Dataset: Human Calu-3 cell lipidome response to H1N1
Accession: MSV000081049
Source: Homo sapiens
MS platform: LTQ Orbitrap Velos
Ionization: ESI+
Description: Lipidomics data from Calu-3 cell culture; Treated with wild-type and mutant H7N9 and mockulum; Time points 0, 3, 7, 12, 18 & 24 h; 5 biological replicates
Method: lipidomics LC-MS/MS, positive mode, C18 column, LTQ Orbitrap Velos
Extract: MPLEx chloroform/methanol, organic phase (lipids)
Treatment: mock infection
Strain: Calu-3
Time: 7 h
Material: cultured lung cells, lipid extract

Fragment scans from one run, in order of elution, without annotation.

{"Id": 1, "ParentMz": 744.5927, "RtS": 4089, "msms": {"183.9882": 100, "461.2632": 5, "473.4108": 4, "474.4832": 4, "504.4205": 5, "603.5884": 36, "631.5922": 5, "684.6613": 20, "685.5647": 11, "714.6600": 5, "725.7814": 34, "726.7628": 29}}

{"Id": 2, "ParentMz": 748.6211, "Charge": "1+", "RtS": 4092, "msms": {"184.0233": 100, "185.0466": 17, "731.6803": 8}}

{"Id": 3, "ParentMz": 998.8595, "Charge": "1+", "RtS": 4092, "msms": {"313.3515": 17, "409.3633": 6, "427.4144": 17, "537.5779": 100, "555.6226": 34, "563.5291": 8, "581.4512": 4, "739.4683": 6, "910.0835": 4, "938.9825": 6, "939.6736": 4, "963.3141": 6, "963.9968": 8, "980.0505": 6, "981.1077": 12, "982.0824": 11}}

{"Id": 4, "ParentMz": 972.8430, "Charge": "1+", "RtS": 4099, "msms": {"464.2885": 13, "521.3737": 11, "574.7277": 12, "575.6340": 15, "603.6462": 12, "647.8702": 10, "648.6677": 10, "650.6982": 9, "664.7886": 11, "697.8687": 16, "699.1073": 26, "723.8857": 21, "729.5530": 13, "744.6458": 9, "800.7900": 12, "840.2644": 15, "857.0378": 11, "858.0054": 13, "895.9290": 15, "912.9670": 39, "913.8693": 20, "914.8143": 9, "930.1166": 27, "945.2920": 12, "953.3362": 10, "954.3191": 100, "955.0320": 15, "955.7560": 28}}

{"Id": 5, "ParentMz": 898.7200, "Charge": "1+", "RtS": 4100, "msms": {"345.2491": 21, "492.5592": 36, "522.7347": 14, "569.5256": 17, "571.5343": 18, "573.5326": 37, "594.9688": 21, "595.6600": 26, "597.6211": 32, "616.6156": 19, "617.5638": 66, "619.5281": 51, "621.6810": 31, "625.5292": 14, "630.8004": 13, "642.5390": 19, "645.6245": 100, "694.4154": 16, "756.7560": 21, "774.6151": 29, "814.6489": 16, "839.6567": 84, "842.0114": 15, "843.6239": 13, "862.7643": 24, "879.9216": 14, "881.0042": 60, "881.8831": 17}}

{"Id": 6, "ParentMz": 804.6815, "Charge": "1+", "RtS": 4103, "msms": {"184.1394": 100, "185.1038": 8, "192.9094": 7, "226.2451": 7, "300.9244": 8, "454.3426": 12, "509.3793": 8, "537.7993": 9, "553.2314": 17, "589.1732": 10, "592.8529": 13, "621.6635": 38, "628.5046": 11, "632.7816": 10, "658.7263": 11, "660.6884": 19, "681.7206": 28, "689.5188": 15, "732.8647": 13, "745.7212": 7, "762.7244": 10, "767.6957": 16, "775.3130": 20, "780.9495": 12, "786.5885": 7}}

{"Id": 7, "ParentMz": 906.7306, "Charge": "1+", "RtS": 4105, "msms": {"184.0086": 100, "561.6106": 8, "592.5403": 8, "723.6866": 8, "846.6238": 12, "847.6681": 43, "889.0881": 5}}

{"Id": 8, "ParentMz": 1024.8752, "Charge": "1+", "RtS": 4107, "msms": {"339.3705": 7, "388.0239": 22, "427.3892": 14, "448.1362": 14, "547.6760": 8, "563.6372": 100, "574.4341": 10, "575.8290": 16, "577.6382": 28, "581.6934": 36, "686.6592": 7, "700.4694": 11, "713.6836": 8, "741.6753": 7, "744.3700": 14, "746.5925": 11, "878.8833": 14, "936.7560": 11, "939.7676": 8, "961.9824": 19, "964.7949": 44, "965.8300": 27, "978.0618": 9, "990.1239": 19, "1006.0046": 69, "1007.0286": 89, "1007.8411": 27, "1016.5107": 7}}

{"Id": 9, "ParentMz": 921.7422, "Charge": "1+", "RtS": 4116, "msms": {"287.3093": 5, "492.6743": 6, "574.5476": 8, "575.6384": 16, "576.6461": 14, "577.5730": 15, "599.6907": 12, "600.5850": 12, "601.5986": 27, "602.6887": 29, "603.6526": 18, "621.3212": 5, "622.5597": 20, "623.5684": 18, "624.7181": 14, "625.6602": 14, "626.7206": 5, "627.6216": 7, "649.6259": 8, "650.6511": 5, "739.7926": 5, "837.1384": 4, "862.7661": 5, "863.7581": 29, "864.8468": 6, "887.7899": 16, "905.0568": 30, "905.8188": 100}}

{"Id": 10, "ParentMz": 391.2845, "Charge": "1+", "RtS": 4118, "msms": {"113.1217": 22, "137.0236": 20, "139.1691": 15, "144.9642": 43, "149.0432": 30, "195.1465": 100, "253.1057": 18, "265.1478": 66, "279.2660": 30, "309.3629": 17, "327.3794": 17, "331.2793": 62, "333.1970": 52, "335.2867": 36, "345.3565": 30, "363.3364": 13, "372.3166": 59, "373.3063": 24, "382.1300": 27, "388.8239": 30}}

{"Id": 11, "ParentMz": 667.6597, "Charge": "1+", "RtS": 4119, "msms": {"189.1380": 3, "217.1667": 3, "231.2118": 3, "283.2773": 5, "311.2616": 16, "312.3136": 9, "313.3146": 3, "339.3340": 2, "395.3480": 3, "421.4835": 4, "449.3994": 4, "475.5361": 4, "487.4434": 3, "489.4742": 4, "515.5367": 4, "517.4864": 4, "529.5613": 4, "543.5905": 8, "557.4808": 3, "559.4918": 3, "571.5742": 6, "583.5944": 3, "585.6523": 7, "611.6614": 5, "625.7978": 3, "639.7468": 3, "649.7697": 14, "667.6644": 100}}

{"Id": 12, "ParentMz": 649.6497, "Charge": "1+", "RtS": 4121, "msms": {"127.0945": 25, "137.1272": 9, "141.0544": 24, "155.1012": 31, "169.1820": 53, "183.1428": 61, "197.2103": 31, "201.2173": 9, "211.1846": 68, "239.2333": 69, "253.3004": 63, "266.0720": 16, "297.2769": 100, "305.2831": 10, "323.2291": 14, "333.2222": 11, "336.7584": 10, "348.2487": 10, "367.3211": 17, "393.4476": 91, "527.5466": 15, "545.5163": 10, "550.3218": 16, "583.6849": 15, "590.4120": 29, "605.3413": 18, "631.5911": 37, "632.4773": 10}}
